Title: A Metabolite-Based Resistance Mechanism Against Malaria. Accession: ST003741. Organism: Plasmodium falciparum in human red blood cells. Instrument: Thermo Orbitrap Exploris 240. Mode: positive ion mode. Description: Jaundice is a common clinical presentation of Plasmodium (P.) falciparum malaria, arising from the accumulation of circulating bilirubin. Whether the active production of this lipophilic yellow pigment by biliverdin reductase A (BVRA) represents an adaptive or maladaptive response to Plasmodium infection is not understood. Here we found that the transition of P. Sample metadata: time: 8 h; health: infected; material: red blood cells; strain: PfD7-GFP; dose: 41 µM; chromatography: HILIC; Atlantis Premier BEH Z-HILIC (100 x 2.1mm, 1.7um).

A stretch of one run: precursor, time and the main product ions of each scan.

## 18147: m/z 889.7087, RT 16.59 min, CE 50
strong (>30%): 538.200 767.457

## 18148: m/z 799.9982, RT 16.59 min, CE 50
strong (>30%): 653.342 654.363 768.436 791.412

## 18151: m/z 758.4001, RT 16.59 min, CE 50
strong (>30%): 536.438 653.886

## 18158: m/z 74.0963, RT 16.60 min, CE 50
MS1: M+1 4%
strong (>30%): 74.096
medium (5-30%): 46.065

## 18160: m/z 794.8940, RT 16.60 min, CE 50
strong (>30%): 89.845 101.577 110.071 112.257 120.080 211.471 233.538

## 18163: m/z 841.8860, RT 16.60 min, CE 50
strong (>30%): 467.190 553.311 637.337 654.358 655.362 749.438 767.438 768.444 792.422 820.490

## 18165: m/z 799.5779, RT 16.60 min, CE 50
strong (>30%): 554.292 595.317 636.852 654.354 673.346 767.438 768.435 780.469 793.444 797.840

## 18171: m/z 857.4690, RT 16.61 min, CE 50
strong (>30%): 854.042

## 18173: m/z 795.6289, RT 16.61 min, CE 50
strong (>30%): 84.081 86.096 110.072
medium (5-30%): 186.235 771.000

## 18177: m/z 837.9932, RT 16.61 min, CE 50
strong (>30%): 93.045 110.071 129.102 136.075 300.151 351.087 636.197 799.874

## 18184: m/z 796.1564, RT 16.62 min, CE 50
strong (>30%): 600.295 767.753 787.878 793.701

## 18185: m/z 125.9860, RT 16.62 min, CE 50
strong (>30%): 48.505 56.518 83.130 84.959 94.520 108.044

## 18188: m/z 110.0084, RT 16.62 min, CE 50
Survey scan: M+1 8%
strong (>30%): 58.737 58.752 72.061 73.742 77.587 84.734 88.691 90.766 94.013 98.169

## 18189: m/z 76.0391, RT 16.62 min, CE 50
strong (>30%): 40.568 43.413 51.975 76.039

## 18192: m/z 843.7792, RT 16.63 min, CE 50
strong (>30%): 629.326 653.359 654.360 693.373 749.441 767.446 794.415

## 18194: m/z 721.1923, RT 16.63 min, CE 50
strong (>30%): 465.576

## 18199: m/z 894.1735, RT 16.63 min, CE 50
strong (>30%): 400.521 424.164 524.255 567.815 654.367 656.354 767.451 768.463 783.838

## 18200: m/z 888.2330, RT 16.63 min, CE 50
strong (>30%): 110.071 120.081 129.103
medium (5-30%): 136.076

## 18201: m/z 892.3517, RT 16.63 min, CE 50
strong (>30%): 553.313 554.284 654.362 694.369 767.448 866.505
medium (5-30%): 467.187 637.342 656.357 726.378

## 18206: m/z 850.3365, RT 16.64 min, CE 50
strong (>30%): 511.656 654.356 792.404

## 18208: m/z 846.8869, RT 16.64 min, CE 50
strong (>30%): 450.436 793.692

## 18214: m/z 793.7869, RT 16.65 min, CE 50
strong (>30%): 422.960 717.946

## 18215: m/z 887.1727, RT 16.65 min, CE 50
strong (>30%): 433.153 482.693 503.869 516.552 574.459 590.803 603.549 627.840 757.377 769.083

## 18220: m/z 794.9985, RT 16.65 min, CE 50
strong (>30%): 84.081 91.976 110.071 120.081 149.931 200.896

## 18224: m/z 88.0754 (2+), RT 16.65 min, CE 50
strong (>30%): 70.065 88.076
medium (5-30%): 43.018 51.691 64.868 81.222 83.531 99.458 101.092 110.229

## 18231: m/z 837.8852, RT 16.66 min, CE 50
strong (>30%): 737.713

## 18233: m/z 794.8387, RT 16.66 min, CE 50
strong (>30%): 414.675 437.920 442.432 454.704 480.922 519.734 594.047 700.094 765.984

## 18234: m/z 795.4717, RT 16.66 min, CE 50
strong (>30%): 84.081 110.071 189.275

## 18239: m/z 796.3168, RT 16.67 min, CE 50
strong (>30%): 618.867 723.403 767.447

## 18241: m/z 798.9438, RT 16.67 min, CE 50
strong (>30%): 538.225 553.318 637.326 638.342 654.355 749.433 767.438

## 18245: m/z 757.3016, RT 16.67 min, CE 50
strong (>30%): 553.313 599.315 654.355 751.407 754.448

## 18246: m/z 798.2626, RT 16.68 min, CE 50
strong (>30%): 441.199 524.249 603.260 767.454 772.407 777.408 798.270

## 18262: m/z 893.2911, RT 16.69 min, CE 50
strong (>30%): 424.502 553.304 654.360 708.369 749.459 751.427 767.450 836.501 891.518

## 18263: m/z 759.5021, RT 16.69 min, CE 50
strong (>30%): 481.477 654.361 693.393

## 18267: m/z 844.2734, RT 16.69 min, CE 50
strong (>30%): 553.315 637.334 654.361 767.435

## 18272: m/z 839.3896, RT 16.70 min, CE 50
strong (>30%): 110.071 120.081 129.103
medium (5-30%): 164.294

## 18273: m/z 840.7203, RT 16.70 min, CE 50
strong (>30%): 400.162 412.224 467.190 553.306 654.362 767.447
medium (5-30%): 577.325 772.428 772.927 795.425

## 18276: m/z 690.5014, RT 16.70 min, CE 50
strong (>30%): 84.081 86.097 110.071 120.081 343.113 410.867 563.971

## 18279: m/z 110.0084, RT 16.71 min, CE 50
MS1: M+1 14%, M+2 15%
strong (>30%): 68.982 82.014 86.993 105.003

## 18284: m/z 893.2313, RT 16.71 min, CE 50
strong (>30%): 466.277 654.361 767.445 768.437 833.421 857.961 866.531

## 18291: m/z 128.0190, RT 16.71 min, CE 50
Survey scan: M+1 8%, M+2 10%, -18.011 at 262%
strong (>30%): 82.065
medium (5-30%): 52.946 65.887 105.141

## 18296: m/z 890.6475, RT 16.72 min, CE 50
strong (>30%): 467.190 553.312 654.358 655.368 767.441 768.447 772.424 866.508
medium (5-30%): 538.227 820.485

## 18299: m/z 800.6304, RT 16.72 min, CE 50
strong (>30%): 799.375 924.861 2571.230

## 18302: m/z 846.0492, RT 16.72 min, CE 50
strong (>30%): 434.326 591.500 633.995 733.396 767.434 768.448 772.930

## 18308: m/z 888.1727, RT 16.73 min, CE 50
strong (>30%): 110.071 120.081 129.103
medium (5-30%): 330.014 368.753 523.181

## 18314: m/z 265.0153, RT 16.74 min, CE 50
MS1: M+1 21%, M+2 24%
strong (>30%): 190.989 200.973 218.983
medium (5-30%): 116.988 144.984 154.968 162.994 172.978 223.989 242.000

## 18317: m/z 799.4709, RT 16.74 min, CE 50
strong (>30%): 538.222 612.390 654.360 767.450 797.704

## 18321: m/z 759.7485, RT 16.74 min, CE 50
strong (>30%): 509.827 654.360

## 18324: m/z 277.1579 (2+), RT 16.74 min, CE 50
strong (>30%): 60.044 84.081 129.102 136.076 338.182
medium (5-30%): 70.065 108.523 143.644 175.120 228.425

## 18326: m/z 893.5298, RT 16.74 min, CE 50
strong (>30%): 418.907 654.357 656.376 767.440 768.442

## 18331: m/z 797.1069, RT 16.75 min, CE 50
strong (>30%): 467.190 553.311 637.348 654.362 655.362 749.439 767.446 768.450 772.939
medium (5-30%): 795.430

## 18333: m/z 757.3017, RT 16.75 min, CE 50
strong (>30%): 428.249 577.327 577.839 599.323 637.330 654.363 693.377 693.895 701.014

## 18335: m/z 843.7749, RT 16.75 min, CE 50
strong (>30%): 449.239 553.295 654.355 655.365 656.365 729.392 749.444 767.447 782.449 812.447

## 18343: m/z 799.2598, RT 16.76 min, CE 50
strong (>30%): 400.166 654.356 767.451

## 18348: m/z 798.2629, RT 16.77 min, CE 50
strong (>30%): 466.276 497.215 538.229 546.264 553.303 654.359 656.866 767.446 768.448 796.389

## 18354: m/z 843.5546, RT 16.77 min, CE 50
strong (>30%): 467.190 589.305 637.318 654.355 655.371 734.063 767.437 768.448 783.406 840.942

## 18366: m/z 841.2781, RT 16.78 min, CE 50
strong (>30%): 467.189 524.250 553.312 654.357 655.365 693.379 767.442 768.449 820.482
medium (5-30%): 636.846

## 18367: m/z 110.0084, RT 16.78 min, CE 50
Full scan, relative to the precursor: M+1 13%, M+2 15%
strong (>30%): 79.572 89.494 94.982 98.930

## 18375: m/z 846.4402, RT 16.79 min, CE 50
strong (>30%): 595.338 601.909 767.442

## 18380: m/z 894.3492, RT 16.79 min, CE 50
strong (>30%): 542.301 767.443 793.280 866.540 884.460

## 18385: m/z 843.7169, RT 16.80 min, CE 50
strong (>30%): 412.199 412.770 425.222 553.310 654.357 655.353 767.442 827.735 843.719

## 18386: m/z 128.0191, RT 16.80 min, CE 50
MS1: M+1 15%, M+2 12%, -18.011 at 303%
strong (>30%): 82.065 94.213
medium (5-30%): 49.305 102.729

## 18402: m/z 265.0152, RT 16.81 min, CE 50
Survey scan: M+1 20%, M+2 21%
strong (>30%): 200.973 218.983
medium (5-30%): 116.989 126.973 144.984 162.994 172.979 182.964 190.989 242.001

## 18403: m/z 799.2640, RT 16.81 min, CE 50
strong (>30%): 515.294 554.296 654.359 655.361 724.379 767.444 768.446

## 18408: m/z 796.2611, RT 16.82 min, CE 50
strong (>30%): 475.988 649.980

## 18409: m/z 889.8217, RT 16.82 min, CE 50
strong (>30%): 654.352 767.443 873.209

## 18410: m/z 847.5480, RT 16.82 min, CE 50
strong (>30%): 728.912

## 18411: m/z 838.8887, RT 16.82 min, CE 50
strong (>30%): 110.071 120.081 129.102
medium (5-30%): 101.575 228.418

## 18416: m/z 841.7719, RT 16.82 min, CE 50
strong (>30%): 467.191 553.310 637.333 654.359 655.356 749.444 750.441 767.441 768.442 772.422

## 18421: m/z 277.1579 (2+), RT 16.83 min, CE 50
strong (>30%): 60.044 84.081 129.102 136.075 338.182
medium (5-30%): 70.065 175.119 177.313 281.365 321.157

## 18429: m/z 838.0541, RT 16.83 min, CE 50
strong (>30%): 110.071
medium (5-30%): 120.081 129.103 393.811

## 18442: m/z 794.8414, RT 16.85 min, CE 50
strong (>30%): 84.081 86.097 95.065 110.071 129.102 200.777 235.741 745.010

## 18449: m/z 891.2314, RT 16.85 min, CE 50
strong (>30%): 445.209 467.189 553.310 637.335 654.359 656.366 749.446 767.439 768.448 820.485

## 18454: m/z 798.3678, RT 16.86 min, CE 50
strong (>30%): 524.249 654.362 767.441 768.431 774.400

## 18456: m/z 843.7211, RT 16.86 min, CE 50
strong (>30%): 400.164 437.611 553.309 613.348 654.358 655.351 656.373 709.377 767.435

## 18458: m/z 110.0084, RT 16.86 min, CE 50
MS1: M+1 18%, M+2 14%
strong (>30%): 47.885 49.737 54.156 70.415

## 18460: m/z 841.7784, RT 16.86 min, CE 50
strong (>30%): 466.277 467.189 553.309 654.353 655.365 693.387 749.445 767.437 768.444 813.436

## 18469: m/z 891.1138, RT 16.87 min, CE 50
strong (>30%): 553.310 554.293 654.360 767.437 768.440 772.932 813.420 820.483 866.508 867.496

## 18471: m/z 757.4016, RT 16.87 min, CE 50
strong (>30%): 467.182 553.309 637.331 654.360
medium (5-30%): 413.231

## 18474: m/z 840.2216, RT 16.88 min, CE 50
strong (>30%): 695.379

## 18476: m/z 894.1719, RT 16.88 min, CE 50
strong (>30%): 654.367 767.446 844.187 870.977 877.456

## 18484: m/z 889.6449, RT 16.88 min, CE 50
strong (>30%): 416.177 437.871 468.431 584.093 688.653 718.067 767.458 788.730 794.381 885.859

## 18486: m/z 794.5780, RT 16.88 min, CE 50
strong (>30%): 86.097 110.071 120.081 407.665 551.452 567.313

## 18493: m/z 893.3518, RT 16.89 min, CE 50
strong (>30%): 467.189 546.249 654.357 767.448 772.925 889.893

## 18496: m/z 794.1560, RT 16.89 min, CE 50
strong (>30%): 84.081 102.008 110.071 111.074 428.985 565.003

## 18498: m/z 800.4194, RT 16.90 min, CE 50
strong (>30%): 737.464 767.441

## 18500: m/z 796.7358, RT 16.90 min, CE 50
strong (>30%): 467.189 538.227 553.313 637.326 654.362 749.445 767.439 772.425 794.433
medium (5-30%): 768.446

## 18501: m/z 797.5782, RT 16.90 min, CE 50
strong (>30%): 524.244 538.227 553.308 554.290 654.352 655.357 656.365 749.451 767.440 768.446

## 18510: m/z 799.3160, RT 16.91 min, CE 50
strong (>30%): 467.188 538.227 578.307 637.340 654.357 749.444 767.453

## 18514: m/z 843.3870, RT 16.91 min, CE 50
strong (>30%): 433.629 467.187 621.362 654.364 767.444 768.437 840.782

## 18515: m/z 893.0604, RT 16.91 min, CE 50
strong (>30%): 512.421 553.311 566.342 636.353 654.361 693.362 749.440 767.445 768.435

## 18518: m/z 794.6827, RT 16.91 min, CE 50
strong (>30%): 84.081 110.071 129.103 523.037 595.941 669.099 784.097

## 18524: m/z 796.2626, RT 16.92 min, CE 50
strong (>30%): 453.403 651.837 793.956

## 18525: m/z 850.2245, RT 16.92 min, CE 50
strong (>30%): 596.333 767.446

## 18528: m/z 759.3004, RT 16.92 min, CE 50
strong (>30%): 412.098 641.354 654.358 756.502

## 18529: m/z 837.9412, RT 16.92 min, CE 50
strong (>30%): 94.089 110.071 129.103 395.297 418.444 446.655

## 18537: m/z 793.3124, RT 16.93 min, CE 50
strong (>30%): 85.428 228.427 508.988 748.759

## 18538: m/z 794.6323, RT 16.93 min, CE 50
strong (>30%): 93.881 110.071 110.146 176.148 272.728 280.737 318.137

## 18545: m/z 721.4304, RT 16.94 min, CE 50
strong (>30%): 580.450

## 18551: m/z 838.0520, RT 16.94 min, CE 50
strong (>30%): 110.071 120.081 362.177 448.137

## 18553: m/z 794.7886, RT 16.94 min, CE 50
strong (>30%): 110.071 173.155 247.100 273.751 392.474 454.933 604.319 729.815 732.149

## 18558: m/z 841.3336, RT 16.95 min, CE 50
strong (>30%): 467.188 538.231 553.312 637.331 654.356 767.441 768.446 772.427
medium (5-30%): 655.364 820.485

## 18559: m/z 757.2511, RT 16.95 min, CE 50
strong (>30%): 466.271 467.183 520.294 538.228 554.281 555.303 625.355 654.362 655.355 693.891

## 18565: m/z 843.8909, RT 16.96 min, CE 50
strong (>30%): 553.310 622.989 637.310 644.191 654.360 767.436 768.441 773.426 825.059 838.924

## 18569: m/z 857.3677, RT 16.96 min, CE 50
strong (>30%): 439.501

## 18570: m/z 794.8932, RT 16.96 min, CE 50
strong (>30%): 103.075 224.000 227.999 396.971 460.272 517.511

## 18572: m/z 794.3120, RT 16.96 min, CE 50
strong (>30%): 84.081 110.071 120.081 391.768 605.343

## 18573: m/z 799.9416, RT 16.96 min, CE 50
strong (>30%): 569.565 637.330

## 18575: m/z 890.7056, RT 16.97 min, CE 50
strong (>30%): 524.246 553.310 637.330 654.356 655.359 749.442 767.444 768.441 820.487 866.504

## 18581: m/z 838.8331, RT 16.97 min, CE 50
strong (>30%): 110.071 120.081 129.103
medium (5-30%): 233.141

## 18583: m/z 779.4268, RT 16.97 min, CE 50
strong (>30%): 779.701 1760.050

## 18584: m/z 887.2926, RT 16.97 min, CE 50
strong (>30%): 110.071 120.081 129.103
medium (5-30%): 288.777

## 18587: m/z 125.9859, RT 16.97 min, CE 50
strong (>30%): 108.045

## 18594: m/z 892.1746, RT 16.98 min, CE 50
strong (>30%): 400.157 467.187 527.794 536.320 621.353 654.357 713.398 767.436 814.421 835.447

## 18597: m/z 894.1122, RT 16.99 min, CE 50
strong (>30%): 467.188 579.206 637.341 654.365 693.905 767.451

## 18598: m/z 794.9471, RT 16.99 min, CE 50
strong (>30%): 110.071 122.610 197.765 325.344

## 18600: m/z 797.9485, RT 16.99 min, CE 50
strong (>30%): 553.309 654.363 693.370 767.450 768.460

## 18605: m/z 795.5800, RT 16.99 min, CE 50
strong (>30%): 84.081 110.071 120.080 245.952 487.923 493.272
